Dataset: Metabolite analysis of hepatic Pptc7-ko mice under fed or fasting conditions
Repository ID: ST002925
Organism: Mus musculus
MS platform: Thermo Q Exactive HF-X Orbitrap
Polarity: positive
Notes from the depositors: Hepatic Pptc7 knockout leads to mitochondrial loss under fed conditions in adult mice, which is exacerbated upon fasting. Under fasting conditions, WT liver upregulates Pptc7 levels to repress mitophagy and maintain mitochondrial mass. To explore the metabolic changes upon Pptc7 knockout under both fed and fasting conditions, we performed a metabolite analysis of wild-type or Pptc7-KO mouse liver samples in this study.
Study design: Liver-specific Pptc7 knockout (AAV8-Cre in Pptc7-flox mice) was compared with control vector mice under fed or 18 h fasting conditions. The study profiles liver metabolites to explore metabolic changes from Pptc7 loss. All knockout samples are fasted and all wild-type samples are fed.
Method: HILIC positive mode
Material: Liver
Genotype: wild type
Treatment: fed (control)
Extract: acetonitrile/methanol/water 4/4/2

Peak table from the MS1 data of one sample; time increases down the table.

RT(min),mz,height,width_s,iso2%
22.08,540.5340,4.2e5,42,-
22.08,512.5030,4.0e5,64,-
22.08,279.0927,3.9e5,68,-
22.10,124.0869,8.3e5,53,-
22.10,102.0341,3.4e5,10,-
22.13,271.9724,4.0e5,23,-
22.16,189.9695,5.6e5,59,-
22.17,216.0661,5.1e5,34,-
22.17,438.1960,4.7e5,67,-
22.19,701.4082,2.8e6,65,-
22.19,687.4410,9.9e5,54,-
22.24,212.0947,5.4e5,56,-
22.28,143.0813,4.4e5,67,-
22.30,126.0219,9.6e5,35,-
22.31,398.2406,1.8e6,64,-
22.31,726.4608,1.2e6,66,-
22.31,432.2372,9.1e5,60,-
22.32,686.4377,3.8e6,66,-
22.32,288.2527,3.4e6,56,-
22.32,415.2105,2.7e6,64,-
22.32,703.4122,4.5e5,52,-
22.33,128.1069,3.7e5,44,-
22.34,118.0863,1.1e6,65,-
22.34,119.0856,5.5e5,64,-
22.34,777.5138,4.3e5,50,-
22.35,90.0554,5.2e5,55,-
22.36,122.0964,7.8e5,55,-
22.37,138.1275,3.1e6,59,-
22.37,776.5109,9.3e5,49,-
22.37,207.1237,4.3e5,56,-
22.39,147.0761,6.0e5,51,-
22.40,570.4566,3.4e5,58,-
22.44,111.0918,9.8e5,104,-
22.44,139.1227,4.0e5,127,-
22.56,116.1071,4.0e5,123,-
22.56,113.1075,3.5e5,69,-
22.57,137.0649,4.4e5,51,-
22.62,272.2577,3.8e5,57,-
22.67,799.5100,4.3e5,48,-
22.74,71.0609,4.0e5,50,-
22.81,86.0969,9.6e5,55,-
22.84,199.0008,3.7e5,27,-
22.86,721.5054,2.2e6,44,-
22.86,438.3780,3.5e5,65,-
22.87,208.9179,1.1e6,56,-
22.87,798.5066,7.9e5,50,-
22.87,190.0195,6.9e5,57,-
22.87,230.1395,5.8e5,53,-
22.87,309.8691,4.8e5,53,-
22.87,205.9434,4.6e5,57,-
22.89,437.1926,1.7e6,67,-
22.89,277.9214,1.5e6,13,-
22.89,694.4946,5.4e5,48,12
22.89,526.4305,4.2e5,64,-
22.91,233.9705,6.3e5,32,-
22.94,165.0506,8.0e5,37,-
22.96,181.0281,1.1e6,41,-
22.96,750.5212,3.9e5,50,-
22.97,146.0186,4.2e6,72,-
22.97,144.9819,3.6e6,48,43
22.97,120.9662,1.2e6,67,-
22.97,199.9987,1.1e6,15,-
22.97,136.9400,7.4e5,40,-
22.97,270.2421,6.8e5,45,-
22.97,164.9670,6.1e5,52,-
22.97,224.8918,4.9e5,53,-
22.97,463.8502,4.7e5,13,-
22.97,394.8467,3.7e5,51,-
22.97,770.4116,3.4e5,51,-
22.98,139.9144,1.7e6,52,-
23.00,74.0605,3.2e6,3,-
23.00,112.0870,2.0e6,6,-
23.00,151.0974,1.7e6,2,-
23.00,115.0866,1.6e6,2,-
23.00,76.0398,1.3e6,2,-
23.00,165.1132,9.3e5,55,-
23.00,87.0557,7.0e5,18,-
23.00,128.0817,4.7e5,3,-
23.00,100.0871,3.8e5,2,-
23.02,96.0560,3.0e6,10,-
23.02,109.0762,1.9e6,9,-
23.02,71.0609,1.7e6,8,-
23.02,197.1029,1.3e6,5,-
23.02,152.0816,1.2e6,9,-
23.02,175.0974,1.1e6,10,-
23.02,141.0656,1.0e6,5,-
23.02,154.0972,7.1e5,22,-
23.02,82.0529,6.7e5,2,-
23.02,139.0975,6.5e5,8,-
23.02,127.0865,5.8e5,9,-
23.02,96.0641,3.8e5,10,-
23.02,178.0845,3.8e5,6,-
23.03,153.0893,2.9e6,4,-
23.03,112.0632,2.9e6,6,-
23.03,111.0791,2.5e6,30,-
23.03,200.0926,1.2e6,10,-
23.03,80.0500,1.0e6,15,-
23.03,194.1158,9.0e5,3,-
23.03,220.1188,7.5e5,16,-
23.03,97.0525,6.8e5,5,-
23.03,160.0740,6.3e5,9,-
23.03,196.1189,5.1e5,30,-
23.03,239.1132,4.8e5,6,-
23.03,139.0864,3.8e5,9,-
23.03,192.1002,3.5e5,5,-
23.04,166.0972,3.0e6,8,-
23.04,123.0553,3.0e6,9,-
23.04,124.1763,5.6e5,3,-
23.04,191.0923,5.1e5,12,-
23.04,268.1032,4.4e5,15,-
23.05,105.0449,1.8e6,4,-
23.05,98.1342,5.1e5,4,-
23.05,177.1131,4.6e5,9,-
23.05,98.0079,4.4e5,3,-
23.06,100.0633,2.0e6,5,-
23.06,99.0686,1.6e6,8,-
23.06,129.0659,9.0e5,30,-
23.06,162.0896,8.2e5,27,-
23.06,159.0662,6.6e5,13,-
23.07,121.0635,3.0e6,14,-
23.07,148.0866,2.3e6,13,-
23.07,97.0764,2.3e6,9,-
23.07,112.0506,1.6e6,4,-
23.07,165.0895,4.2e5,9,-
23.08,74.0606,1.9e6,14,-
23.08,174.0897,1.8e6,14,-
23.08,189.1131,1.3e6,12,-
23.08,133.0632,1.1e6,5,-
23.08,72.0449,1.0e6,12,-
23.09,79.0421,8.3e5,14,-
23.09,144.0654,6.9e5,20,-
23.09,166.0847,4.1e5,12,-
23.10,98.0478,3.0e6,5,-
23.11,82.0422,7.0e5,16,-
23.12,97.0638,2.5e6,14,-
23.12,138.1023,1.7e6,17,-
23.12,102.0552,6.4e5,16,-
23.12,183.0873,5.7e5,11,-
23.12,124.4262,4.2e5,2,-
23.13,391.2832,4.1e5,56,-
23.13,147.0662,3.8e5,13,-
23.14,84.0561,4.3e6,15,-
23.14,108.0684,3.3e6,24,-
23.14,108.0640,1.7e6,16,-
23.14,126.0661,1.5e6,16,-
23.14,93.0451,1.5e6,6,-
23.14,133.0632,1.4e6,10,-
23.14,69.0453,6.9e5,15,-
23.14,111.0554,5.9e5,23,-
23.14,166.0608,3.9e5,15,-
23.14,106.0528,3.6e5,14,-
23.16,99.0792,1.1e6,2,-
23.17,82.0486,3.7e6,11,-
23.17,113.0345,4.3e5,7,-
23.18,114.0665,1.3e6,2,-
23.18,114.0915,4.7e5,16,-
23.19,147.0788,3.6e6,8,-
23.19,137.0819,3.5e6,15,-
23.19,190.1083,1.4e6,12,-
23.19,243.1348,1.3e6,16,-
23.19,181.1080,1.1e6,19,-
23.19,173.0818,5.4e5,3,-
23.19,262.1292,4.9e5,16,-
23.19,193.1080,4.5e5,19,-
23.19,139.0499,4.2e5,10,-
23.19,148.0742,3.9e5,3,-
23.19,106.0402,3.6e5,5,-
23.20,100.0634,3.2e6,6,-
23.20,279.1585,8.7e5,25,-
23.20,128.0706,4.7e5,21,-
23.21,130.0497,1.6e6,65,-
23.21,152.1054,5.9e5,17,-
23.22,112.0507,3.8e6,14,-
23.22,124.1765,3.4e6,4,-
23.22,147.0789,3.3e6,8,-
23.22,112.0633,2.5e6,23,-
23.22,111.0666,1.2e6,17,-
23.22,123.9991,1.1e6,4,-
23.22,97.0400,5.7e5,13,-
23.22,101.0348,5.7e5,14,-
23.22,150.0790,5.6e5,23,-
23.22,81.0925,5.4e5,2,-
23.22,109.0635,4.9e5,25,-
23.22,219.1348,4.2e5,24,-
23.22,136.0502,3.9e5,24,-
23.22,126.0870,3.8e5,7,-
23.22,80.9974,3.7e5,5,-
23.22,125.0539,3.5e5,12,-
23.23,92.0373,2.4e6,19,-
23.23,83.0244,6.4e5,14,-
23.24,123.7502,4.3e5,5,-
23.25,110.0602,4.6e5,27,-
23.26,165.0768,1.9e6,13,-
23.26,138.0659,1.7e6,26,-
23.26,124.1124,5.6e5,7,-
23.27,83.0563,3.0e6,5,-
23.28,83.0608,4.3e6,2,-
23.28,126.0936,1.4e6,10,-
23.28,68.0373,3.6e5,14,-
23.28,72.0687,1.7e6,8,-
